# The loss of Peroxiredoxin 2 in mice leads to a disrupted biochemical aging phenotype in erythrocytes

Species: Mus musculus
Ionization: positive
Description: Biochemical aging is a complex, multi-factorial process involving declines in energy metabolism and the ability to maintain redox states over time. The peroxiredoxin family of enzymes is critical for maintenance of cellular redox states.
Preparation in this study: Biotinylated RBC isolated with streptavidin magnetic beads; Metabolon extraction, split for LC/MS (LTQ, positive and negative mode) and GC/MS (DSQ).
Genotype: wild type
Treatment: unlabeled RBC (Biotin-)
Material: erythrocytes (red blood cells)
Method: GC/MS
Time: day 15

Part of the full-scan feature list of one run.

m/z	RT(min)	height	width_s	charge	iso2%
111.2	9.72	1.8e5	1	-	-
171.2	9.72	1.8e5	1	-	-
199.2	9.72	1.7e5	1	-	-
79.0	9.72	1.6e5	1	-	-
96.2	9.72	1.6e5	1	-	-
105.2	9.72	1.5e5	1	-	-
60.1	9.72	1.3e5	1	-	-
93.2	9.72	1.3e5	1	-	-
82.2	9.72	1.2e5	2	-	-
244.2	9.72	1.2e5	1	1	-
241.3	9.72	1.2e5	1	-	-
257.3	9.72	1.2e5	2	1	-
142.4	9.72	1.2e5	1	-	-
112.1	9.72	1.2e5	2	-	-
200.3	9.72	1.1e5	1	-	-
242.4	9.72	1.1e5	1	-	-
86.2	9.72	1.1e5	2	-	-
88.1	9.72	1.1e5	1	-	-
157.0	9.72	1.1e5	2	-	-
266.1	9.72	9.0e4	1	-	-
90.9	9.72	9.0e4	2	-	-
87.1	9.72	8.8e4	1	-	-
265.2	9.72	8.7e4	1	-	-
153.3	9.72	7.6e4	1	-	-
226.2	9.72	7.6e4	2	-	-
172.2	9.72	7.5e4	1	-	-
90.1	9.72	7.2e4	2	-	-
215.2	9.72	7.2e4	1	-	-
121.2	9.72	6.9e4	2	-	-
126.2	9.72	6.8e4	1	-	-
104.4	9.72	6.7e4	2	-	-
123.2	9.72	6.5e4	1	-	-
94.1	9.72	6.3e4	2	-	-
158.2	9.72	6.3e4	1	-	-
100.2	9.72	6.0e4	3	-	-
144.1	9.72	2.5e5	1	-	-
115.2	9.72	2.4e5	2	-	-
187.2	9.72	2.4e5	1	1	-
286.4	9.72	1.8e5	2	-	-
127.4	9.72	1.7e5	2	-	-
267.3	9.72	1.7e5	2	-	-
53.1	9.72	1.4e5	1	-	-
104.8	9.72	1.2e5	2	-	-
86.0	9.72	1.1e5	1	-	-
186.3	9.72	1.1e5	2	-	-
268.1	9.72	1.1e5	2	-	-
109.1	9.72	1.1e5	1	-	-
157.3	9.72	7.2e4	2	-	-
173.5	9.72	7.0e4	2	-	-
113.1	9.72	6.4e4	3	-	-
100.4	9.72	6.1e4	2	-	-
65.9	9.72	6.0e4	2	-	-
341.1	9.74	1.2e5	1	1	28
387.3	9.74	1.2e5	2	-	-
445.2	9.74	1.1e5	1	1	27
191.2	9.74	7.6e4	4	-	-
219.4	9.74	7.5e4	2	-	-
314.1	9.74	7.2e4	1	-	-
388.3	9.74	6.0e4	1	-	-
328.3	9.74	6.0e4	1	-	-
315.2	9.74	2.6e5	1	1	-
101.1	9.74	2.1e5	1	-	-
211.1	9.74	2.0e5	1	1	-
218.2	9.74	1.3e5	1	-	-
217.4	9.74	1.2e5	1	-	-
103.3	9.74	1.2e5	3	-	-
298.0	9.74	1.1e5	1	-	-
373.2	9.74	8.9e4	2	-	-
149.1	9.74	8.7e4	3	-	-
96.0	9.74	8.0e4	2	-	-
370.3	9.74	7.8e4	1	1	-
241.1	9.74	7.1e4	1	-	-
256.2	9.74	6.4e4	1	-	-
103.1	9.74	1.9e5	2	1	-
148.0	9.74	9.7e4	2	-	-
225.0	9.74	7.4e4	2	-	-
205.0	9.74	6.7e4	2	-	-
221.2	9.82	7.0e4	2	-	-
195.2	9.82	9.1e4	1	-	-
331.1	9.83	2.7e5	2	-	-
332.2	9.83	1.1e5	1	-	-
206.4	9.83	1.0e5	2	-	-
346.2	9.83	8.3e4	1	-	-
315.0	9.83	6.5e4	2	-	-
252.4	9.83	1.4e5	2	-	-
347.1	9.83	9.3e4	1	-	-
269.2	9.83	9.2e4	2	-	-
315.3	9.83	7.1e4	2	-	-
119.1	9.83	6.6e4	2	-	-
157.1	9.84	1.8e5	1	-	-
72.4	9.84	1.7e5	3	-	-
149.1	9.84	1.4e5	1	-	-
127.6	9.84	1.3e5	1	-	-
203.2	9.84	1.1e5	1	-	-
229.2	9.84	9.3e4	1	-	-
154.2	9.84	9.1e4	1	-	-
125.9	9.84	8.5e4	1	-	-
204.2	9.84	8.2e4	1	-	-
246.3	9.84	7.8e4	1	-	-
96.0	9.84	6.8e4	7	-	-
245.2	9.84	2.1e5	1	-	-
74.1	9.84	2.0e5	1	-	-
148.0	9.84	1.3e5	1	-	-
132.9	9.84	1.2e5	1	-	-
218.2	9.84	1.1e5	1	-	-
131.1	9.84	9.8e4	1	-	-
158.3	9.84	8.4e4	1	1	-
282.2	9.84	8.2e4	1	-	-
76.0	9.84	8.2e4	2	-	-
146.2	9.84	8.0e4	2	-	-
227.2	9.84	7.4e4	1	-	-
100.1	9.84	6.2e4	1	-	-
114.0	9.84	6.0e4	1	-	-
72.0	9.84	1.2e5	4	-	-
145.4	9.84	7.9e4	1	-	-
133.3	9.85	1.0e5	2	-	-
315.3	9.85	7.1e4	1	-	-
217.2	9.85	7.0e4	1	-	-
300.1	9.85	6.0e4	1	-	-
299.1	9.85	1.4e5	2	-	-
143.1	9.85	6.1e4	3	-	-
208.1	9.87	1.6e5	3	-	-
206.4	9.90	1.1e5	3	-	-
209.3	9.90	9.7e4	2	-	-
221.4	9.92	6.2e4	2	-	-
206.3	9.95	8.5e4	1	-	-
191.1	9.95	8.5e4	1	-	-
299.2	9.96	1.2e5	1	-	-
96.1	9.97	7.8e4	2	-	-
312.2	9.97	1.5e5	2	1	-
194.2	9.97	8.5e4	1	-	-
66.1	9.97	7.2e4	1	-	-
237.2	9.97	6.6e4	1	-	-
145.8	9.97	6.0e4	3	-	-
281.2	9.98	9.7e4	3	-	-
459.3	10.02	1.0e5	1	1	-
193.1	10.02	7.2e4	2	-	-
119.8	10.02	6.5e4	2	-	-
285.0	10.02	6.5e4	2	1	-
189.1	10.02	6.2e4	1	-	-
145.8	10.02	2.2e5	2	-	-
210.3	10.02	1.9e5	1	-	-
143.1	10.02	1.6e5	1	-	-
209.2	10.02	1.5e5	2	-	-
341.1	10.02	1.5e5	1	1	-
317.2	10.02	1.3e5	1	-	-
60.2	10.02	1.2e5	1	-	-
160.3	10.02	1.0e5	1	-	-
206.2	10.02	1.0e5	1	-	-
93.0	10.02	9.8e4	2	-	-
240.0	10.02	9.4e4	1	-	-
313.5	10.02	9.0e4	1	-	-
298.1	10.02	8.7e4	2	-	-
56.1	10.02	8.4e4	1	-	-
205.2	10.02	8.2e4	2	-	-
124.1	10.02	7.3e4	2	-	-
330.1	10.02	7.2e4	1	-	-
195.3	10.02	6.9e4	2	-	-
188.6	10.02	6.7e4	1	-	-
213.1	10.03	2.5e5	1	-	-
99.1	10.03	2.4e5	2	-	-
116.1	10.03	2.4e5	1	-	-
328.2	10.03	2.2e5	1	-	-
203.2	10.03	2.2e5	1	-	-
102.1	10.03	1.9e5	1	-	-
163.1	10.03	1.8e5	1	-	-
223.1	10.03	1.8e5	1	-	-
115.1	10.03	1.7e5	1	-	-
191.2	10.03	1.7e5	2	-	-
196.1	10.03	1.7e5	1	-	-
176.1	10.03	1.6e5	1	1	8
174.1	10.03	1.6e5	2	-	-
126.1	10.03	1.5e5	1	-	-
237.9	10.03	1.5e5	1	-	-
57.1	10.03	1.5e5	1	-	-
387.0	10.03	1.4e5	2	-	-
210.1	10.03	1.4e5	2	-	-
134.1	10.03	1.4e5	2	-	-
329.4	10.03	1.2e5	1	-	-
55.1	10.03	1.2e5	2	-	-
118.1	10.03	1.0e5	1	-	-
90.1	10.03	1.0e5	1	-	-
297.6	10.03	9.6e4	2	-	-
327.4	10.03	9.2e4	1	-	-
158.3	10.03	8.7e4	1	-	-
194.3	10.03	8.5e4	2	-	-
161.2	10.03	8.4e4	1	-	-
87.1	10.03	7.5e4	1	-	-
69.1	10.03	7.3e4	2	-	-
63.0	10.03	7.2e4	2	-	-
65.0	10.03	6.6e4	1	-	-
175.1	10.03	6.6e4	2	-	-
187.9	10.03	6.5e4	1	-	-
51.2	10.03	6.5e4	1	-	-
153.2	10.03	6.2e4	1	-	-
154.2	10.03	6.0e4	2	-	-
126.9	10.03	2.8e5	1	-	-
89.0	10.03	2.4e5	1	-	-
91.1	10.03	2.0e5	1	-	-
86.1	10.03	1.8e5	1	-	-
